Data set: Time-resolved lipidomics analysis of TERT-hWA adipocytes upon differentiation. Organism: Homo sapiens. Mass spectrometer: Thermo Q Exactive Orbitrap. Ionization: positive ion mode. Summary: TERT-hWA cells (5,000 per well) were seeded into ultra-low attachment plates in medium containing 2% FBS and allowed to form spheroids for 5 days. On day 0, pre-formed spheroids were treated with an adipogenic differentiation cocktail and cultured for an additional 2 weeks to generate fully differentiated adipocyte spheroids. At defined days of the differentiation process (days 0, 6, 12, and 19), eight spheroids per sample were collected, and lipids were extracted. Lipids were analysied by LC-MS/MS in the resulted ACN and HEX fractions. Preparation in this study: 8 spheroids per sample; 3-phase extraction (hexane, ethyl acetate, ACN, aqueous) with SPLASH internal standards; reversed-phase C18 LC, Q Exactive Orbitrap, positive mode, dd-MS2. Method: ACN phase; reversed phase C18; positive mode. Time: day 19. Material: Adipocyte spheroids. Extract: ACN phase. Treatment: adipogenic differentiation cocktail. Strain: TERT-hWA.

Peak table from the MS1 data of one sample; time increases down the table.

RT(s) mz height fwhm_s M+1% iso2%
354 302.2330 3.3e4 160 - -
357 567.3220 1.6e5 43 33 -
357 478.8446 1.4e5 348 - -
357 401.3419 1.3e5 11 - -
357 405.3003 7.7e4 59 - -
357 552.4034 3.7e4 11 - -
357 504.3217 3.1e4 38 - -
357 564.3737 3.1e4 22 - -
357 253.1427 2.9e4 78 - -
359 816.6420 8.5e4 11 - -
359 871.5621 6.1e4 46 60 -
359 684.8042 5.4e4 321 - -
359 1131.6180 5.1e4 11 - -
359 427.2825 5.0e4 65 - -
362 423.3089 6.5e4 11 - -
362 1103.6226 5.3e4 11 - -
362 496.8271 5.0e4 311 - -
362 536.8035 3.9e4 206 - -
362 902.7541 2.9e4 51 - -
365 490.3455 1.1e5 54 36 -
365 437.8757 9.1e4 351 - -
365 518.3765 8.5e4 51 - -
365 441.3333 7.7e4 11 - -
365 540.1432 7.0e4 38 - -
365 478.4106 6.6e4 62 - -
365 583.2958 5.6e4 32 - -
365 371.1015 4.9e4 78 - -
365 776.8080 4.7e4 233 58 -
367 522.3119 8.5e4 46 34 -
367 955.5710 6.1e4 13 - -
367 620.7766 3.7e4 131 - -
367 506.2105 3.7e4 27 - -
367 286.2745 3.0e4 27 - -
370 358.8544 1.4e5 497 - -
370 309.2838 3.2e4 62 - -
370 564.8152 3.1e4 59 - -
370 273.1389 2.8e4 29 - -
370 442.8274 2.6e4 21 - -
373 519.3607 1.4e5 54 - -
373 557.4459 3.7e4 70 - -
373 688.7636 3.4e4 32 - -
373 604.7910 3.3e4 35 - -
373 326.2689 3.1e4 19 - -
373 290.1602 3.1e4 62 - -
373 339.1419 2.6e4 27 - -
375 730.2458 9.3e4 11 - -
375 484.8012 4.6e4 457 - -
375 762.8212 4.5e4 161 - -
375 606.7881 3.5e4 51 - -
375 434.3851 2.9e4 21 - -
378 962.6362 1.7e5 16 58 -
378 967.5918 1.3e5 16 64 -
378 990.6686 6.4e4 16 61 -
378 831.5757 6.0e4 54 57 -
378 567.8924 4.0e4 244 - -
378 844.7952 3.3e4 73 - -
378 278.2694 2.9e4 54 - -
378 298.3473 2.7e4 24 - -
378 276.1810 2.7e4 24 - -
381 536.4529 3.4e4 35 - -
381 365.3461 2.8e4 54 - -
383 748.5493 6.7e4 19 46 -
383 834.7667 3.7e4 75 - -
383 482.3248 3.5e4 24 - -
386 640.5368 7.1e4 13 - -
386 280.2124 2.9e4 35 - -
386 364.8106 2.8e4 40 - -
389 562.8179 8.4e4 375 - -
389 630.8054 6.7e4 281 - -
389 746.5344 3.8e4 19 - -
389 350.9875 3.3e4 65 - -
391 531.3118 1.6e5 8 - -
391 446.8884 5.6e4 271 - -
391 506.4211 3.7e4 38 - -
391 358.3321 3.3e4 43 - -
391 408.2607 2.9e4 48 - -
391 632.8022 2.8e4 21 - -
394 596.5105 6.6e4 16 - -
394 777.8127 3.3e4 13 - -
394 328.2484 3.2e4 104 - -
394 385.1846 2.7e4 40 - -
394 259.1528 2.5e4 19 - -
397 442.3321 1.7e5 46 41 -
397 470.3640 1.4e5 43 32 -
397 425.3059 1.1e5 46 40 -
397 308.2075 3.0e4 32 - -
399 450.3378 1.1e5 11 - -
399 740.7663 2.6e4 21 - -
399 283.9734 2.6e4 32 - -
402 326.3422 1.0e5 54 - -
402 552.4844 7.8e4 16 - -
402 604.7907 3.4e4 24 - -
405 548.8292 7.7e4 356 - -
405 616.8167 6.0e4 270 - -
405 262.2533 3.1e4 22 - -
405 381.3413 2.8e4 30 - -
405 688.7644 2.8e4 27 - -
408 886.7695 2.7e4 19 - -
410 708.8212 5.4e4 313 - -
410 282.8352 3.1e4 67 - -
410 489.8767 2.9e4 62 - -
413 508.4581 7.2e4 19 - -
413 418.8105 3.0e4 54 - -
413 325.1628 2.9e4 70 - -
413 327.3456 2.8e4 19 - -
416 824.5301 1.6e5 11 57 -
416 776.5809 6.3e4 16 52 -
418 471.2881 1.4e5 38 30 -
418 798.5139 1.3e5 11 - -
418 332.2436 3.3e4 48 - -
421 477.3559 6.1e4 19 - -
421 750.5654 3.5e4 11 - -
421 388.2551 3.5e4 97 - -
424 516.4270 1.6e5 30 35 -
424 488.3956 1.5e5 35 31 29
424 354.8949 1.5e5 377 - -
424 504.8593 1.4e5 375 - -
424 493.3509 1.3e5 30 30 -
424 464.4316 8.0e4 32 - -
424 505.8635 7.8e4 311 - -
424 509.3256 7.1e4 24 - -
424 276.1810 3.5e4 40 - -
424 427.8474 3.3e4 94 - -
426 412.8538 1.1e5 372 - -
426 445.3316 3.8e4 16 - -
426 294.1918 3.6e4 91 - -
426 336.2022 3.5e4 62 - -
426 340.2122 3.4e4 43 - -
426 374.2541 3.3e4 51 - -
426 344.2074 3.0e4 75 - -
426 322.2955 2.9e4 24 - -
426 292.2123 2.9e4 72 - -
426 265.1803 2.7e4 29 - -
426 259.1526 2.5e4 85 - -
429 580.2291 1.4e5 27 58 32
429 350.2178 5.5e4 364 - -
429 371.1016 5.1e4 40 - -
429 310.9133 3.9e4 158 - -
429 702.5372 3.0e4 29 - -
429 327.3820 2.9e4 75 - -
429 259.2057 2.5e4 11 - -
432 480.8415 8.8e4 343 - -
432 352.2484 3.5e4 115 - -
432 320.2437 3.3e4 40 - -
432 350.8227 3.0e4 102 - -
432 316.1758 2.7e4 32 - -
434 710.4922 1.3e5 8 - -
434 1187.6823 6.8e4 11 - -
434 541.4515 4.2e4 35 - -
434 400.2333 3.2e4 16 - -
437 1159.6869 1.6e5 11 73 -
437 420.4055 7.9e4 46 - -
437 1143.7137 7.3e4 11 - -
437 573.8507 6.5e4 236 - -
437 293.2885 3.0e4 16 - -
437 280.2124 2.8e4 13 - -
437 323.1909 2.7e4 27 - -
440 676.4924 1.2e5 32 46 -
440 1138.7578 8.3e4 11 78 -
440 369.8883 7.4e4 348 - -
440 448.4006 5.0e4 45 - -
440 373.0699 4.2e4 425 - -
440 582.8635 3.6e4 123 - -
440 272.9451 3.3e4 48 - -
440 366.2644 3.1e4 21 - -
440 688.7642 2.7e4 22 - -
442 378.9009 6.2e4 343 - -
442 641.8384 5.7e4 311 - -
442 301.9006 4.6e4 294 - -
442 295.2269 4.0e4 287 - -
442 830.8094 3.0e4 59 - -
445 520.4372 9.3e4 51 - -
445 375.0670 4.1e4 233 - -
445 776.5795 3.6e4 13 - -
448 534.3956 9.9e4 13 52 -
448 510.3565 8.0e4 24 - -
448 286.9076 6.3e4 361 - -
448 447.3152 3.5e4 32 - -
448 495.8343 3.4e4 129 - -
448 469.2953 3.2e4 32 - -
448 672.7786 2.7e4 37 - -
450 915.6703 1.8e5 21 59 18
450 859.6071 1.2e5 37 56 -
450 640.8345 7.9e4 292 - -
450 514.8764 5.3e4 292 - -
450 709.8258 4.4e4 215 - -
450 752.7917 4.1e4 217 - -
450 368.8721 3.6e4 83 - -
450 393.2881 3.5e4 35 - -
450 283.1756 2.8e4 53 - -
453 376.3790 6.1e4 40 - -
453 269.0747 5.0e4 505 - -
453 844.7947 3.7e4 37 - -
453 330.2642 3.0e4 45 - -
453 252.1812 3.0e4 104 - -
453 295.9431 2.9e4 24 - -
453 359.8591 2.7e4 32 - -
456 605.4764 1.0e5 13 - -
456 750.7948 6.4e4 287 - -
456 818.7824 4.8e4 236 - -
